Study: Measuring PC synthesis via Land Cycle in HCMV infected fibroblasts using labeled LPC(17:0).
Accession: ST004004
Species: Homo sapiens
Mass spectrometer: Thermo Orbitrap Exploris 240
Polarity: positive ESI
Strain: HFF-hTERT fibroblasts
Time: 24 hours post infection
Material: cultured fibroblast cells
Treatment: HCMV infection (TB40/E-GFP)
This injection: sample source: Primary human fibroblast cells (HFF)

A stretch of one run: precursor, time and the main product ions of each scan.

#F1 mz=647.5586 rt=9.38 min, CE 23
vs [above 70% of base peak]: 647.559

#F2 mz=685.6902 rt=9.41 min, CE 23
vs [above 70% of base peak]: 430.089
s [30-70%]: 429.089, 431.086, 356.070, 355.070, 359.029
m [10-30%]: 360.028, 587.500, 565.517, 239.095, 221.084, 357.067, 361.026, 341.018, 299.062
w [below 10%]: 225.043, 295.103, 73.047

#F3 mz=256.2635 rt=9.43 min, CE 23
vs [above 70% of base peak]: 256.263

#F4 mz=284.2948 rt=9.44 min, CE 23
vs [above 70% of base peak]: 284.295

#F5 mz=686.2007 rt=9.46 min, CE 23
vs [above 70% of base peak]: 431.087
s [30-70%]: 429.089, 686.202, 430.090, 355.070
m [10-30%]: 357.067, 587.500, 267.269, 356.071, 361.027, 565.520, 359.028
w [below 10%]: 239.095, 299.063, 588.506, 360.031, 221.085, 491.052

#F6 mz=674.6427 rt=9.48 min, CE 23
vs [above 70% of base peak]: 674.641
w [below 10%]: 89.059

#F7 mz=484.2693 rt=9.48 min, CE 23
vs [above 70% of base peak]: 484.274
m [10-30%]: 399.177, 133.086, 327.202, 89.060, 467.357, 174.162, 65.952, 172.933
w [below 10%]: 62.989, 203.195, 177.877, 148.926

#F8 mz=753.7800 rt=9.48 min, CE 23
vs [above 70% of base peak]: 184.074
s [30-70%]: 102.128, 634.649
m [10-30%]: 652.658, 237.782, 558.774, 161.896, 311.207, 626.637, 122.121

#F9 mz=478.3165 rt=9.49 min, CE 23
vs [above 70% of base peak]: 447.009, 242.133, 363.241, 75.027, 425.967

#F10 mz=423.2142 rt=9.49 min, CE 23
vs [above 70% of base peak]: 423.214
w [below 10%]: 161.052, 229.105, 210.975, 150.020

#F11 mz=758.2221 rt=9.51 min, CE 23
vs [above 70% of base peak]: 299.062
s [30-70%]: 429.088, 184.073, 503.107, 415.036, 355.070, 281.051
m [10-30%]: 359.028, 239.095, 202.078, 167.055, 295.103
w [below 10%]: 225.043, 221.085, 149.045, 341.018, 758.221, 511.301

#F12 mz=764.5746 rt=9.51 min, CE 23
vs [above 70% of base peak]: 102.128
m [10-30%]: 663.452, 184.073, 202.078, 607.391
w [below 10%]: 705.499, 148.013, 85.101, 582.486, 216.053, 240.734, 430.699, 394.137

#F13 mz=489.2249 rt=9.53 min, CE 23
vs [above 70% of base peak]: 489.225
w [below 10%]: 202.078, 433.251, 180.211, 108.950, 313.382, 199.952

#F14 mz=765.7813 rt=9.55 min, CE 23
vs [above 70% of base peak]: 184.073
s [30-70%]: 102.128
m [10-30%]: 202.078
w [below 10%]: 664.457, 103.131, 608.398, 84.946, 278.284, 286.810, 296.356, 496.379, 459.977, 148.027

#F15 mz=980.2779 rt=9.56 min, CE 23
vs [above 70% of base peak]: 299.062, 355.070, 429.089
s [30-70%]: 356.071, 430.089, 359.028, 239.094, 221.084, 281.051, 504.107, 300.063
m [10-30%]: 415.037, 225.042, 503.107, 202.078, 360.030, 416.038, 167.056

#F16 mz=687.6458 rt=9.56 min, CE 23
vs [above 70% of base peak]: 687.645
w [below 10%]: 431.086, 432.088, 202.077, 430.089, 357.067, 361.026, 356.071, 358.069, 360.029, 429.088, 320.095, 355.069, 239.095, 379.259, 296.945, 98.853, 384.206

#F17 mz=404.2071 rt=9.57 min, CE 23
vs [above 70% of base peak]: 202.078
s [30-70%]: 404.206
m [10-30%]: 60.052, 73.068

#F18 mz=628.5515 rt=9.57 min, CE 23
vs [above 70% of base peak]: 278.284, 264.268
s [30-70%]: 202.078
w [below 10%]: 145.870, 265.318, 294.891, 203.083, 166.806

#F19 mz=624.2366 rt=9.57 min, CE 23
vs [above 70% of base peak]: 202.078
m [10-30%]: 239.095, 322.702, 423.854, 369.120, 295.104, 86.934

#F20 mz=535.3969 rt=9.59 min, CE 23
vs [above 70% of base peak]: 535.396
w [below 10%]: 202.077, 299.061, 415.036, 281.050, 160.861, 528.886, 308.759, 57.934

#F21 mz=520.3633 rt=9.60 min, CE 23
vs [above 70% of base peak]: 202.077
s [30-70%]: 447.079
m [10-30%]: 173.873, 98.019, 182.010, 367.031

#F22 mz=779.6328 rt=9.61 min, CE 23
vs [above 70% of base peak]: 184.073
m [10-30%]: 779.629, 202.078
w [below 10%]: 102.128, 711.807, 460.845, 603.349, 90.027, 192.072

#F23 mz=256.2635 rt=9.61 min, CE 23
vs [above 70% of base peak]: 256.263

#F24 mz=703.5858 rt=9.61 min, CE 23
vs [above 70% of base peak]: 703.584
w [below 10%]: 184.073, 202.078, 238.148, 107.967, 207.842

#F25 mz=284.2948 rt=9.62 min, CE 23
vs [above 70% of base peak]: 284.294
w [below 10%]: 202.078

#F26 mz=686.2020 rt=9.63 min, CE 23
vs [above 70% of base peak]: 431.086
s [30-70%]: 429.088, 355.069, 357.067
m [10-30%]: 430.089, 587.501, 361.028, 359.029, 202.078, 588.504, 360.029, 356.071, 686.201, 221.084, 239.095, 565.519
w [below 10%]: 343.017, 299.062

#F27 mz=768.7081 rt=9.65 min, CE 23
vs [above 70% of base peak]: 184.074, 88.112, 202.077
m [10-30%]: 720.172, 583.554, 627.533, 185.078, 220.166, 494.580, 325.100, 113.956, 396.460, 133.111, 129.923, 191.150

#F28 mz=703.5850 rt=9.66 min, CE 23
vs [above 70% of base peak]: 579.359, 202.078
s [30-70%]: 184.073
m [10-30%]: 428.513, 686.676, 607.335, 545.230, 149.952, 133.086, 328.691, 155.161, 632.346, 195.191

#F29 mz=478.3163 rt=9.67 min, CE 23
vs [above 70% of base peak]: 202.078
m [10-30%]: 334.088, 441.873, 244.751, 95.003

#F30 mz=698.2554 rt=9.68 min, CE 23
vs [above 70% of base peak]: 509.455, 537.487
s [30-70%]: 397.331
m [10-30%]: 481.426, 202.078, 102.128, 425.362, 295.102, 221.084, 369.122, 453.394
w [below 10%]: 239.095, 299.061, 120.095, 82.087, 134.053, 155.199, 698.259

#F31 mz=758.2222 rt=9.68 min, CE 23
vs [above 70% of base peak]: 299.062
s [30-70%]: 503.107, 429.089, 355.069, 184.073, 359.028, 415.037
m [10-30%]: 281.051, 239.094, 149.045, 202.078, 221.085
w [below 10%]: 295.104, 758.223, 225.043, 167.056, 341.019, 369.122

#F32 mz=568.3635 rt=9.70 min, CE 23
vs [above 70% of base peak]: 202.078
m [10-30%]: 64.072, 158.897, 456.041, 223.010

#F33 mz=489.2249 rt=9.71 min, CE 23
vs [above 70% of base peak]: 489.225
w [below 10%]: 202.078, 433.250, 418.993, 106.080, 56.920, 439.000, 275.072

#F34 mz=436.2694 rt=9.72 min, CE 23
vs [above 70% of base peak]: 202.077
m [10-30%]: 118.072, 203.855, 62.011, 105.969, 164.954, 99.903

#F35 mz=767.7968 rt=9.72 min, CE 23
vs [above 70% of base peak]: 184.073
s [30-70%]: 202.078
m [10-30%]: 582.548
w [below 10%]: 102.128, 130.919, 271.278, 446.272, 352.991, 135.141, 112.933, 583.548, 114.118, 106.059

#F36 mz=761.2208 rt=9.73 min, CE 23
vs [above 70% of base peak]: 184.073
w [below 10%]: 202.078, 185.077, 300.062, 299.062, 506.106, 301.059, 432.089, 505.106

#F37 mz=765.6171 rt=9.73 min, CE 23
vs [above 70% of base peak]: 184.073
s [30-70%]: 102.128
m [10-30%]: 202.078, 664.455
w [below 10%]: 103.131, 608.394, 533.555, 102.006, 174.147, 226.263

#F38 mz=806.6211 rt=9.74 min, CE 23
vs [above 70% of base peak]: 102.128
s [30-70%]: 202.077
m [10-30%]: 184.074, 705.499, 719.462
w [below 10%]: 308.873, 501.169, 763.061, 157.955

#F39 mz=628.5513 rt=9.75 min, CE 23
vs [above 70% of base peak]: 202.078
m [10-30%]: 184.907, 493.123

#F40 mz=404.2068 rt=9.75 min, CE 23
vs [above 70% of base peak]: 202.078
m [10-30%]: 154.950, 203.082, 271.173, 115.969, 399.947

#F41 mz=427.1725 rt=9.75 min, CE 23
vs [above 70% of base peak]: 427.172
w [below 10%]: 202.078, 115.921, 166.932, 191.184, 236.827, 235.772, 204.181, 316.342

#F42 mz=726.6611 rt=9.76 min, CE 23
vs [above 70% of base peak]: 102.128
s [30-70%]: 202.078, 726.656
m [10-30%]: 500.452, 183.059, 483.230, 294.825, 314.119, 401.337, 508.908

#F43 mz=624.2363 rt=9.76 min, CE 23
vs [above 70% of base peak]: 202.078
s [30-70%]: 404.450
m [10-30%]: 388.173, 403.800, 161.024

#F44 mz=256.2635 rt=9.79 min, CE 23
vs [above 70% of base peak]: 256.263
w [below 10%]: 256.186

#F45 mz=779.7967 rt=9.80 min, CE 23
vs [above 70% of base peak]: 184.073
w [below 10%]: 202.078, 219.901, 510.557, 112.861, 628.744, 686.740, 98.994, 354.291, 91.047, 83.099, 265.103, 270.288

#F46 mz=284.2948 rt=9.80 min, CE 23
vs [above 70% of base peak]: 284.294
w [below 10%]: 202.077

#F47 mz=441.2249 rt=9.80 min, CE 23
vs [above 70% of base peak]: 441.224
w [below 10%]: 202.078, 231.827

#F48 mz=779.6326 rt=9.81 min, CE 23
vs [above 70% of base peak]: 184.073
s [30-70%]: 779.631
m [10-30%]: 202.078
w [below 10%]: 563.942, 496.912, 100.020, 396.220, 153.052, 581.598, 267.716, 629.272, 336.832, 294.994

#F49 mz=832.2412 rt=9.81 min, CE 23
vs [above 70% of base peak]: 355.070, 184.073
s [30-70%]: 356.070, 202.078, 299.062
m [10-30%]: 239.096, 415.037, 812.889, 429.087, 281.052, 107.966, 221.085, 124.071, 376.160, 474.069

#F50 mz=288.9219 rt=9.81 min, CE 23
vs [above 70% of base peak]: 202.078
s [30-70%]: 220.934, 90.977
m [10-30%]: 256.266, 80.111, 111.013, 144.828, 140.817

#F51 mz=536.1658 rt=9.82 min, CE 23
vs [above 70% of base peak]: 299.062, 202.078
s [30-70%]: 281.051
m [10-30%]: 414.047, 463.738

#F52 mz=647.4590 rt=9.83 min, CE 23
vs [above 70% of base peak]: 647.458
m [10-30%]: 202.077
w [below 10%]: 327.787, 388.841

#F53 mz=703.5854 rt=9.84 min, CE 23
vs [above 70% of base peak]: 703.584
w [below 10%]: 184.073, 202.077, 203.080, 619.493, 178.881, 254.214

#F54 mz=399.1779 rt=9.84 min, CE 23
vs [above 70% of base peak]: 399.177
w [below 10%]: 202.078, 134.117, 380.351, 381.356, 116.107

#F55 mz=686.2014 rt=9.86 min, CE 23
vs [above 70% of base peak]: 431.087
s [30-70%]: 429.088, 430.089, 355.070
m [10-30%]: 357.067, 686.199, 361.027, 202.078, 239.095, 565.518, 587.500, 356.070, 359.029, 221.084, 360.029, 588.504, 566.519
w [below 10%]: 301.059

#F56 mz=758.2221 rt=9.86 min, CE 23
vs [above 70% of base peak]: 299.061
s [30-70%]: 429.089, 503.106, 184.073, 359.028, 355.070, 415.036, 281.051
m [10-30%]: 239.094, 202.078, 221.084, 149.045, 167.056, 225.043
w [below 10%]: 295.103, 758.223, 475.004, 341.020

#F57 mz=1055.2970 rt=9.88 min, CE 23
vs [above 70% of base peak]: 355.070
s [30-70%]: 356.070, 299.061, 357.067, 221.084, 429.089
m [10-30%]: 239.095, 281.051, 202.078, 225.043, 415.037, 431.088, 359.029, 149.045, 430.090, 300.062, 417.035, 416.037

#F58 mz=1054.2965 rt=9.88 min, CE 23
vs [above 70% of base peak]: 355.070
s [30-70%]: 299.062, 429.089
m [10-30%]: 239.095, 221.084, 415.036, 359.028, 281.051, 503.105, 202.077, 225.043
w [below 10%]: 341.018, 295.104, 149.045, 167.056, 369.123, 625.821, 489.056

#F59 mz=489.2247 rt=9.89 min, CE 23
vs [above 70% of base peak]: 489.225
w [below 10%]: 202.078, 433.250, 377.188, 52.080, 107.989, 418.992, 116.010, 60.076, 81.980

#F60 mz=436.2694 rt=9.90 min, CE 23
vs [above 70% of base peak]: 202.078
m [10-30%]: 222.966, 105.934, 66.951, 115.839, 126.123
